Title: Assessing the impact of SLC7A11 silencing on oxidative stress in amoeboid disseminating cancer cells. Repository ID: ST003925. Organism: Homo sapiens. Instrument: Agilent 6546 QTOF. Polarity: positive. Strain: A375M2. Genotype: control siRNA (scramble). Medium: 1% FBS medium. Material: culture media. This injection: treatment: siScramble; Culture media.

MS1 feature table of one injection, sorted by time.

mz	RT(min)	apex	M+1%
380.012	5.24	1.1e4	-
593.930	5.24	6.9e3	-
577.062	5.24	6.8e3	-
106.064	5.26	6.1e3	-
220.027	5.27	1.8e4	16
119.055	5.29	4.0e4	-
165.062	5.29	3.3e4	-
112.050	5.29	2.1e4	13
258.107	5.29	1.3e4	17
288.201	5.29	1.1e4	-
571.952	5.29	8.9e3	-
103.060	5.29	7.0e3	-
117.056	5.31	3.5e4	-
135.067	5.31	1.5e4	-
374.903	5.31	9.3e3	-
107.055	5.31	8.7e3	-
108.080	5.32	2.5e4	-
363.153	5.32	1.7e4	-
471.075	5.32	1.4e4	-
121.071	5.32	1.1e4	-
374.909	5.32	1.1e4	-
118.072	5.32	7.9e3	-
167.059	5.32	7.0e3	-
195.075	5.32	6.6e3	-
183.092	5.32	6.3e3	-
487.947	5.34	1.4e4	16
296.019	5.34	1.3e4	-
101.038	5.34	9.0e3	-
148.022	5.34	8.7e3	-
109.071	5.34	6.7e3	-
149.047	5.36	2.0e4	-
137.086	5.36	1.6e4	-
208.047	5.36	1.4e4	-
374.914	5.36	9.7e3	-
541.052	5.36	9.4e3	31
110.068	5.36	8.7e3	-
105.051	5.36	8.2e3	-
148.046	5.37	2.7e4	-
147.014	5.37	1.3e4	-
128.015	5.37	1.2e4	-
280.088	5.37	1.2e4	-
471.978	5.37	7.4e3	-
165.033	5.37	6.5e3	-
465.966	5.39	4.5e4	-
525.086	5.39	1.5e4	18
449.989	5.39	1.1e4	37
433.129	5.41	2.4e4	20
138.081	5.41	1.1e4	-
290.012	5.41	1.0e4	-
106.047	5.41	9.0e3	-
717.014	5.41	8.6e3	23
641.928	5.42	1.7e4	-
251.055	5.42	1.2e4	-
100.027	5.42	9.8e3	-
159.042	5.42	9.4e3	-
663.907	5.42	7.8e3	-
205.048	5.44	1.2e4	-
290.004	5.44	1.2e4	-
451.979	5.44	6.0e3	-
679.875	5.44	6.0e3	-
108.052	5.46	9.9e3	-
503.913	5.46	9.2e3	-
118.031	5.46	6.8e3	-
244.015	5.47	7.9e3	-
158.080	5.47	6.5e3	-
125.048	5.49	8.4e3	-
116.070	5.49	6.2e3	-
182.088	5.57	2.7e4	-
330.927	5.57	6.0e3	-
169.105	5.66	7.1e3	-
211.142	5.69	6.4e3	-
328.098	5.71	1.6e4	21
209.101	5.71	7.0e3	-
330.200	5.71	6.4e3	-
102.925	5.72	1.9e4	-
252.142	5.72	9.9e3	-
246.933	5.72	9.5e3	-
121.051	5.72	6.4e3	-
428.827	5.74	2.1e4	-
237.083	5.74	1.0e4	-
298.868	5.76	9.0e3	-
203.051	5.76	7.2e3	-
604.789	5.76	6.7e3	-
198.939	5.77	2.0e4	-
196.915	5.77	1.0e4	-
456.825	5.77	7.2e3	-
214.926	5.81	1.4e4	-
116.940	5.82	2.1e4	-
180.929	5.82	1.4e4	23
566.842	5.82	1.3e4	-
117.930	5.82	8.2e3	-
252.863	5.87	6.1e3	-
223.067	5.89	1.8e4	-
140.949	5.89	9.6e3	-
176.970	5.94	4.1e4	-
922.004	5.94	1.2e4	-
414.995	5.94	1.1e4	19
215.101	5.96	7.1e3	-
113.070	5.98	4.0e4	6
428.924	5.98	2.2e4	9
444.890	5.98	1.4e4	-
598.968	5.98	1.2e4	-
582.906	5.98	1.1e4	-
107.962	5.98	6.4e3	-
204.089	5.98	5.9e3	-
423.006	5.99	2.6e4	16
236.997	5.99	2.3e4	-
111.007	5.99	1.8e4	-
139.002	5.99	1.2e4	-
124.990	5.99	1.1e4	-
604.886	5.99	9.6e3	-
444.987	5.99	9.2e3	-
620.948	5.99	8.3e3	-
412.957	5.99	8.2e3	-
450.905	5.99	7.8e3	-
626.867	5.99	6.5e3	-
390.965	6.01	1.4e4	32
230.980	6.01	1.2e4	-
126.936	6.01	1.1e4	-
126.969	6.01	7.8e3	-
312.080	6.01	6.3e3	-
374.903	6.03	1.3e4	-
434.940	6.03	9.0e3	-
208.066	6.04	1.8e4	-
226.127	6.04	1.5e4	22
620.852	6.04	6.3e3	-
196.916	6.09	7.8e3	-
588.823	6.13	9.5e3	-
156.980	6.14	1.1e4	-
332.943	6.16	1.5e4	-
110.975	6.16	1.4e4	-
102.036	6.18	1.3e4	-
370.889	6.18	9.7e3	-
260.195	6.19	2.0e4	16
138.969	6.19	6.6e3	-
129.101	6.21	1.9e4	-
354.924	6.21	8.9e3	-
286.022	6.23	1.1e4	22
381.906	6.24	8.9e3	-
237.083	6.24	7.0e3	-
519.921	6.26	8.3e3	-
327.981	6.28	8.5e3	22
343.958	6.29	4.3e4	8
396.895	6.29	1.4e4	-
365.940	6.29	1.4e4	-
124.023	6.29	6.0e3	-
439.111	6.31	2.2e4	-
140.001	6.31	2.0e4	-
297.037	6.31	1.9e4	14
473.000	6.31	1.7e4	21
121.990	6.31	1.6e4	-
426.079	6.31	1.2e4	24
541.901	6.31	7.9e3	-
610.804	6.31	7.8e3	-
330.200	6.31	7.1e3	-
174.012	6.33	2.4e4	-
167.996	6.33	2.1e4	10
418.877	6.33	1.2e4	-
461.093	6.33	1.1e4	25
214.001	6.33	9.9e3	-
456.824	6.33	8.8e3	-
198.023	6.33	7.2e3	-
152.031	6.34	3.2e4	-
428.131	6.34	2.0e4	31
430.183	6.34	2.0e4	-
242.915	6.34	1.8e4	-
475.052	6.34	1.7e4	27
254.112	6.34	1.4e4	-
494.982	6.34	1.1e4	-
497.033	6.34	9.6e3	-
412.153	6.36	8.0e3	-
198.961	6.36	6.1e3	-
299.089	6.38	2.5e4	15
286.174	6.38	1.3e4	22
423.133	6.38	9.3e3	-
440.859	6.38	9.2e3	-
414.206	6.38	8.5e3	-
136.038	6.38	7.9e3	-
632.786	6.38	6.7e3	-
131.052	6.39	2.2e4	-
182.043	6.39	1.1e4	-
317.089	6.39	1.1e4	-
252.142	6.41	8.2e3	-
689.991	6.41	7.5e3	-
297.111	6.41	6.8e3	-
143.080	6.43	2.9e4	-
249.053	6.43	1.0e4	23
763.148	6.43	6.0e3	-
227.101	6.44	4.3e4	13
587.200	6.44	1.6e4	-
514.028	6.44	1.2e4	-
523.979	6.46	1.0e4	22
487.035	6.46	8.3e3	30
668.009	6.46	7.6e3	-
266.079	6.46	7.1e3	-
227.120	6.48	3.5e4	-
492.046	6.48	1.7e4	21
157.068	6.48	1.4e4	-
603.166	6.48	1.1e4	-
779.125	6.48	6.8e3	43
